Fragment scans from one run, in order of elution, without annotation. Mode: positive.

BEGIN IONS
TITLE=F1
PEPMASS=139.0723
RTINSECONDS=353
97.0277 100
69.0332 30
98.9834 23
56.9644 23
71.0483 19
83.0502 15
93.0699 15
118.0345 13
111.0441 9
91.0552 9
57.0333 8
69.0265 8
120.0249 8
67.0527 7
END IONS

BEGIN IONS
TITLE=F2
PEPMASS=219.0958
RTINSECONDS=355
125.0027 100
158.0028 97
176.0132 95
106.9919 79
116.9756 69
148.0185 47
179.1066 24
97.0071 23
161.0965 20
217.1051 18
85.0287 15
78.9964 15
133.1015 13
157.0605 12
END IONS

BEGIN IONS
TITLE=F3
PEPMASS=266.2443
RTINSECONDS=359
264.2323 100
184.9693 96
147.1171 48
95.0855 45
46.0648 33
109.1011 31
203.1794 29
81.0697 26
107.0860 25
166.9593 24
207.9863 23
119.0855 23
105.0700 23
93.0700 20
END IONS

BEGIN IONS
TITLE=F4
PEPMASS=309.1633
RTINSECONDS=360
309.1663 100
59.0485 17
159.1172 12
46.0652 8
57.0693 8
72.0441 7
266.2487 7
109.1005 6
95.0846 6
141.0178 6
206.0022 6
205.0843 5
201.0715 5
91.0547 5
END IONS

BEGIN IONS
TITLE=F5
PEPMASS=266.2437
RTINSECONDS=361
264.2317 100
184.9692 46
46.0648 24
147.1161 17
81.0698 15
166.9593 14
107.0849 14
121.1018 13
95.0859 13
109.1009 13
207.9852 12
119.0857 12
145.1012 11
163.1111 10
END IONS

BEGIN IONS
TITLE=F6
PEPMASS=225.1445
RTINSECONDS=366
184.9694 100
97.9685 51
141.9582 49
131.9750 39
166.9594 32
159.9687 31
174.9848 22
181.9512 21
207.9846 16
146.9616 16
145.9292 16
113.9637 15
128.9509 14
108.9574 13
END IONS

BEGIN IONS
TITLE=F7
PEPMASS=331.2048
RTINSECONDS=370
331.2090 100
98.9840 12
329.1927 5
149.0231 4
167.0329 2
329.2060 2
147.1177 1
291.1556 1
289.1409 1
174.9908 1
133.0998 1
221.0090 1
240.1940 1
222.9599 1
END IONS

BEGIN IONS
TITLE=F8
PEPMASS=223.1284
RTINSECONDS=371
97.9687 100
159.9693 70
184.9695 53
131.9738 53
141.9582 44
157.0611 36
177.9793 27
166.9589 26
182.9857 23
113.9638 22
174.9851 20
148.0549 13
139.0503 13
93.0706 12
END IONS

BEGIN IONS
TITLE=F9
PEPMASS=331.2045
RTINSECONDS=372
331.2083 100
98.9839 14
329.1941 9
149.0230 8
57.0338 3
119.0843 2
107.0859 2
159.1160 2
86.0967 2
109.1021 2
140.0110 2
193.0474 2
291.1558 2
174.9953 2
END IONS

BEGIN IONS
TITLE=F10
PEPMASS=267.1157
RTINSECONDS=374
184.9688 100
207.9849 38
166.9581 33
249.1095 22
151.0755 21
209.0779 21
81.0695 21
147.1166 20
105.0685 17
107.0850 17
202.9794 16
209.0453 14
93.0693 14
149.0964 10
END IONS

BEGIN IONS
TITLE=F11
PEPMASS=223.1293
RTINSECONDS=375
97.9686 100
159.9687 84
131.9740 74
184.9693 68
141.9588 57
113.9634 53
157.0607 45
182.9844 35
69.0330 34
156.9752 22
177.9786 22
148.0552 21
105.0698 20
174.9845 20
END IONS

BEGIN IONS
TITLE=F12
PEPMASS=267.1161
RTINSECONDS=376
184.9697 100
166.9590 40
81.0705 30
209.0779 29
193.0491 25
249.1104 23
109.1006 23
151.0757 22
207.9848 19
209.0452 19
95.0853 18
122.0976 18
147.1160 18
93.0700 16
END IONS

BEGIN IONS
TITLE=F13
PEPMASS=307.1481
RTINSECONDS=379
307.1512 100
59.0495 17
215.1041 10
119.0856 10
95.0855 10
109.0654 9
121.1005 9
272.8814 9
71.0866 9
79.0545 9
115.0375 9
239.0470 8
69.0452 8
184.8836 8
END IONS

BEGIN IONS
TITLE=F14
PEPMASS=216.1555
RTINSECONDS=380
125.0024 100
176.0135 87
106.9919 80
158.0027 80
116.9763 73
148.0177 32
97.0076 20
69.0697 14
135.1172 13
152.9979 10
152.1430 10
199.0299 9
95.0854 9
130.0078 8
END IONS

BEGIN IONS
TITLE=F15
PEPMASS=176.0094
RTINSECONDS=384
125.0023 100
106.9919 95
116.9761 74
97.0077 52
148.0185 39
78.9969 19
130.0078 10
120.0234 10
152.9966 6
72.9868 6
63.0022 4
139.0176 4
91.0545 4
88.9812 4
END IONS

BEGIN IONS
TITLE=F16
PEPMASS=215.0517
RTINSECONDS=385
183.0289 100
158.0027 53
176.0138 50
106.9917 44
116.9760 41
125.0029 39
148.0190 20
84.9596 11
97.0071 9
184.0322 8
138.9916 7
131.9296 7
91.0536 5
167.9508 5
END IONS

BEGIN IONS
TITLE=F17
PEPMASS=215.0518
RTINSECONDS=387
183.0287 100
158.0027 33
176.0134 33
106.9916 27
125.0024 26
116.9761 21
148.0186 14
184.0328 9
167.9515 8
131.9299 6
99.0438 5
133.9260 4
97.0075 4
84.9603 4
END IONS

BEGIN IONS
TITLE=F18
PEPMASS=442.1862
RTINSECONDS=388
424.1801 100
426.1782 60
388.2036 48
442.1906 33
425.1843 23
136.1120 21
427.1816 11
389.2083 10
157.1013 7
390.2023 7
154.0858 5
352.2270 4
428.1773 4
153.0467 4
END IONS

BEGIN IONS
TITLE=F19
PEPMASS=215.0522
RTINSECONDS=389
183.0288 100
125.0029 41
176.0141 35
106.9920 34
158.0031 31
116.9764 26
148.0189 12
184.0315 9
138.9909 9
97.0075 8
167.9513 5
131.9290 5
81.0698 5
150.0139 5
END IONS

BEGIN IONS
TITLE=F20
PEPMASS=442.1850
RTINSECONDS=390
424.1799 100
426.1779 79
388.2030 47
442.1903 36
136.1126 20
425.1828 18
389.2059 15
352.2251 14
153.0456 13
390.2009 12
81.0693 10
427.1841 9
157.1029 8
71.0854 8
END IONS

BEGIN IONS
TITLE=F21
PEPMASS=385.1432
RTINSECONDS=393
281.0982 100
213.0732 91
59.0490 81
299.1107 80
385.1454 65
195.0627 47
363.2323 29
117.0917 27
81.0696 16
109.0641 16
107.0871 15
143.0339 14
121.1009 14
93.0695 14
END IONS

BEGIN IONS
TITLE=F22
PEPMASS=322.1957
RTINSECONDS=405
149.0964 100
105.0688 34
121.1008 32
162.1271 30
159.1162 29
107.0854 26
178.1230 25
202.1606 23
230.1552 22
69.0692 19
262.1801 17
189.1259 17
109.1013 16
158.1082 16
END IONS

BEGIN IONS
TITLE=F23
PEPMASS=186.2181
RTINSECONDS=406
186.2215 100
57.0698 19
46.0653 18
81.0695 18
138.9914 17
84.9593 17
144.1396 10
67.0543 10
93.0705 9
91.0551 8
110.0083 5
162.0060 5
55.0532 5
69.0338 5
END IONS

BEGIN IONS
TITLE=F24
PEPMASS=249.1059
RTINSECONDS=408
249.1099 100
184.9700 31
207.1749 27
105.0690 16
123.0805 14
81.0702 12
119.0854 11
107.0874 10
147.1173 10
149.0947 10
59.0487 10
145.0990 9
95.0861 9
95.0497 9
END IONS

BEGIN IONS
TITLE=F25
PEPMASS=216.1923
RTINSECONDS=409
176.0130 100
158.0030 80
125.0022 76
106.9915 74
116.9761 74
148.0180 38
55.0539 23
69.0702 20
83.0861 18
97.0076 13
95.0850 12
130.0075 12
199.0294 11
81.0696 10
END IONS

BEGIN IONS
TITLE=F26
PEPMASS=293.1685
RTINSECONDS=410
293.1719 100
157.0494 32
69.0703 15
173.1304 15
147.1169 14
203.1794 14
95.0854 14
102.0900 13
123.1157 13
115.0384 12
57.0698 12
121.1011 12
109.1017 11
119.0870 11
END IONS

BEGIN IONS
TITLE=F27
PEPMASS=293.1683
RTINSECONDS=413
157.0502 100
147.1176 62
250.1433 57
251.1605 46
81.0703 31
169.1225 30
102.0913 30
251.1266 28
85.0291 28
121.1012 28
251.1459 27
95.0853 25
148.9853 23
291.1564 23
END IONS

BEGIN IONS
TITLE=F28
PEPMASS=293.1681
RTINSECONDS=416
293.1725 100
157.0492 16
166.9946 11
81.0688 7
87.0447 5
95.0854 5
250.1423 5
98.9842 4
133.0500 4
148.9857 4
115.0380 4
161.1327 3
121.1017 3
251.1269 3
END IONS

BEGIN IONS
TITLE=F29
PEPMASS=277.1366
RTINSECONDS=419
149.0231 100
252.9617 54
234.9516 42
107.0851 39
153.0531 28
145.1008 25
198.9302 25
157.0488 23
213.9217 20
147.1167 20
219.0566 19
235.9507 18
173.1318 17
212.9628 16
END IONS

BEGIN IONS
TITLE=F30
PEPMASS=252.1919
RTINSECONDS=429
108.0805 100
121.1009 98
147.1165 84
126.0907 75
105.0698 64
119.0854 55
198.0803 47
93.0697 44
133.1006 41
109.0885 38
178.1583 36
107.0851 36
134.0957 35
81.0699 34
END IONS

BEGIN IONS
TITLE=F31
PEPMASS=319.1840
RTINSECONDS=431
319.1875 100
91.0539 17
226.2174 11
277.1780 7
157.0596 5
256.2645 5
81.0696 4
279.1572 4
95.0855 4
131.0847 4
178.0589 4
105.0686 4
276.1679 4
93.0706 3
END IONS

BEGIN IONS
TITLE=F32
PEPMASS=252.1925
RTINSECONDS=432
198.0805 100
108.0804 32
121.1010 30
126.0915 28
91.0542 27
81.0697 27
93.0698 25
105.0689 24
119.0850 21
147.1174 20
145.1014 20
133.1003 19
107.0843 18
161.1326 12
END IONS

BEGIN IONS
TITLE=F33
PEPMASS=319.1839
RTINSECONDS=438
319.1881 100
81.0697 46
277.1793 38
121.1014 33
91.0543 30
95.0865 28
161.1319 22
83.0851 22
147.1162 21
183.1743 17
107.0840 14
131.0865 14
157.1010 14
133.1022 14
END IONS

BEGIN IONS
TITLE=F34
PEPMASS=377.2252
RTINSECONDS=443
377.2297 100
355.1152 17
109.1015 10
337.1068 10
176.9783 9
147.1149 6
194.9903 6
81.0697 6
95.0853 6
182.9894 6
359.2183 6
375.1781 6
107.0856 4
157.1015 4
END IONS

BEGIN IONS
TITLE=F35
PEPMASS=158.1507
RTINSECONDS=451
158.1535 100
102.0910 94
57.0695 77
46.0288 49
58.0648 28
56.9645 20
142.0757 13
103.0940 9
81.0694 7
97.0081 6
116.9760 6
131.0849 5
72.0811 5
148.0179 5
END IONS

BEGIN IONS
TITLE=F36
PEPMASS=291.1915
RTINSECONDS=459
151.0745 100
207.1385 55
111.0803 54
189.1273 46
149.0966 39
215.1428 28
93.0701 22
119.0850 20
123.0814 19
152.0796 17
250.1770 17
145.1014 16
187.1482 14
171.1382 14
END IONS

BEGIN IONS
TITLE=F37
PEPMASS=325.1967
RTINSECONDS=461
153.0546 100
149.1325 76
93.0700 42
171.0648 35
125.0599 32
215.1070 28
271.1696 24
81.0698 23
107.0854 23
289.1801 23
79.0541 16
233.1180 15
98.9836 14
229.1221 14
END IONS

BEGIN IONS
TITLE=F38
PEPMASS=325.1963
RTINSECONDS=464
153.0547 100
149.1325 76
171.0654 36
125.0598 35
93.0699 33
215.1069 30
271.1696 27
289.1793 22
81.0698 21
107.0852 20
79.0541 17
233.1176 14
150.1359 13
121.1003 11
END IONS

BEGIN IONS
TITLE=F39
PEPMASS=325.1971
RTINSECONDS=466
153.0547 100
149.1328 82
98.9837 65
93.0700 50
125.0594 36
171.0655 33
215.1065 30
271.1702 24
123.1168 23
107.0861 22
81.0700 21
119.0849 19
289.1796 19
233.1170 19
END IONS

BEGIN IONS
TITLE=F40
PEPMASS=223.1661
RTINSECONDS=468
157.0607 100
148.0556 35
81.0700 31
83.0491 28
139.0502 23
93.0699 18
107.0860 15
69.0699 14
97.9685 13
95.0855 12
109.1011 12
121.1010 11
79.0537 11
141.9584 10
END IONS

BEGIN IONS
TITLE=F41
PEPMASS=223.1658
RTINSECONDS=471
157.0610 100
83.0492 43
148.0556 37
139.0501 24
81.0698 22
149.0234 19
93.0702 16
95.0859 16
123.0802 15
180.0769 15
69.0698 13
97.0647 13
107.0862 12
97.9690 11
END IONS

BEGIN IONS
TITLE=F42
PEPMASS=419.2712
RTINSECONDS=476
419.2771 100
417.2616 6
279.1568 4
401.2647 2
359.2210 2
81.0697 2
359.1836 1
109.1006 1
377.1002 1
251.1630 1
59.0498 1
280.9940 1
145.0674 1
280.1607 1
END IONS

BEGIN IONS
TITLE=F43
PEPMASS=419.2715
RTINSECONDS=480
419.2773 100
417.2622 4
279.1571 4
251.1616 2
280.1599 1
377.1022 1
119.0855 1
401.2630 1
95.0851 1
135.1166 1
69.0703 1
149.1329 1
END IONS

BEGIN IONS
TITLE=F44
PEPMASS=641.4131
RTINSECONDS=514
221.1537 100
549.3580 93
641.4210 51
203.1433 39
550.3618 31
165.0910 31
121.1010 25
215.1429 21
157.1010 21
149.0961 21
197.1324 20
119.0854 19
171.1167 19
223.1479 19
END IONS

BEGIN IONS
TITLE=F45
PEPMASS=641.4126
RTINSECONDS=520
221.1537 100
549.3585 96
641.4207 54
203.1432 43
550.3617 33
165.0909 33
121.1010 25
215.1434 24
149.0959 23
171.1171 22
157.1015 22
197.1325 21
183.1165 19
209.1327 19
END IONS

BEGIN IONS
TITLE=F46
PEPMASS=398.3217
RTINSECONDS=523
81.0698 100
95.0856 41
109.1011 39
119.0854 32
69.0697 29
105.0699 28
147.1167 26
107.0855 25
93.0700 25
121.1010 23
135.1169 22
215.1793 22
271.2422 21
161.1324 19
END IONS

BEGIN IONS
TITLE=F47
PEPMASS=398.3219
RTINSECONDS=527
81.0698 100
95.0856 39
69.0698 30
109.1011 30
93.0701 27
105.0700 20
119.0857 19
107.0857 18
147.1168 18
121.1012 17
271.2422 17
83.0854 15
133.1012 15
215.1798 15
END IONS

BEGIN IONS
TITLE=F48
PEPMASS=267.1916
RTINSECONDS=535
81.0698 100
99.0804 29
121.1011 22
119.0854 22
109.0648 20
159.1167 18
93.0701 17
175.1483 17
95.0855 15
133.1011 14
141.0908 14
135.1167 14
107.0856 11
105.0698 9
END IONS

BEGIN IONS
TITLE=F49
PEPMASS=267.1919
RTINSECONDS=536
81.0698 100
99.0805 24
121.1010 22
119.0853 20
175.1480 19
109.0648 16
95.0857 16
93.0703 16
159.1167 14
133.1014 13
141.0908 13
135.1165 12
69.0700 11
107.0855 10
END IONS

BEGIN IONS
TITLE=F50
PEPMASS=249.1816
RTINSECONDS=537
207.1743 100
123.0805 45
81.0698 30
133.1014 28
175.1483 26
119.0852 24
121.1013 24
189.1640 22
83.0490 21
93.0700 21
208.1778 17
147.1170 16
95.0855 15
161.0956 15
END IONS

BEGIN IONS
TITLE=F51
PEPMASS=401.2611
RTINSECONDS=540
401.2664 100
81.0696 3
69.0696 2
95.0856 1
109.1011 1
147.1171 1
311.2946 1
93.0698 1
107.0850 1
135.1175 1
123.1164 1
201.1636 1
119.0847 1
121.1011 1
END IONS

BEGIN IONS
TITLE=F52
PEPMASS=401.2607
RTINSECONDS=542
401.2661 100
81.0696 3
69.0693 2
95.0855 1
109.1009 1
340.3581 1
133.1011 1
83.0857 1
93.0697 1
107.0851 1
121.1010 1
149.1319 1
82.0731 1
119.0847 1
END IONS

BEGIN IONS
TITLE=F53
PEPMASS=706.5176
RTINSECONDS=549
706.5260 100
703.4986 2
704.5094 1
402.2847 1
522.3789 1
702.4956 1
401.2665 1
END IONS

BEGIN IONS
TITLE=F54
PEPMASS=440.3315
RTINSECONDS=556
81.0699 100
95.0855 58
271.2419 56
69.0697 49
109.1011 49
147.1171 46
161.1324 42
93.0700 42
107.0855 41
121.1010 40
119.0853 38
215.1796 38
203.1794 37
135.1168 35
END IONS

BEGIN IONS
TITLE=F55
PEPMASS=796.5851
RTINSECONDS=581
778.5833 100
796.5942 98
779.5869 47
719.5098 27
720.5134 12
780.5881 12
675.5197 8
738.5517 7
794.5762 6
184.0724 4
760.5762 4
640.4776 4
676.5237 3
739.5554 3
END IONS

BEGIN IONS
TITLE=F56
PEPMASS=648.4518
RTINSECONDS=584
648.4609 100
549.1772 1
446.3473 1
428.3391 1
420.2501 1
438.2610 1
550.1807 1
END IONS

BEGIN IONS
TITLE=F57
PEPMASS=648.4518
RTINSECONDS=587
648.4608 100
549.1774 2
446.3479 1
420.2519 1
550.1829 1
428.3380 1
438.2625 1
END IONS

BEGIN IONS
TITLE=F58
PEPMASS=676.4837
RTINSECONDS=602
676.4922 100
387.2872 2
474.3796 1
420.2518 1
456.3690 1
674.4763 1
438.2626 1
END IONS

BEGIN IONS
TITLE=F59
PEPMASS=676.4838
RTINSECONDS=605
676.4918 100
674.4753 2
387.2860 2
474.3787 1
420.2504 1
438.2601 1
109.1013 1
456.3681 1
313.2727 1
END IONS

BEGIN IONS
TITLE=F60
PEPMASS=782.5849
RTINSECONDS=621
782.5950 100
780.5790 2
478.3538 1
522.3801 1
504.3697 1
END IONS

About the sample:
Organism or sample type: Taonia atomaria
Mass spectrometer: LCMS q-TOF
Extract: methanol surface dip (5 s)
Material: thallus surface
Title: Taonia atomaria intrathallE project LCMS pos
Repository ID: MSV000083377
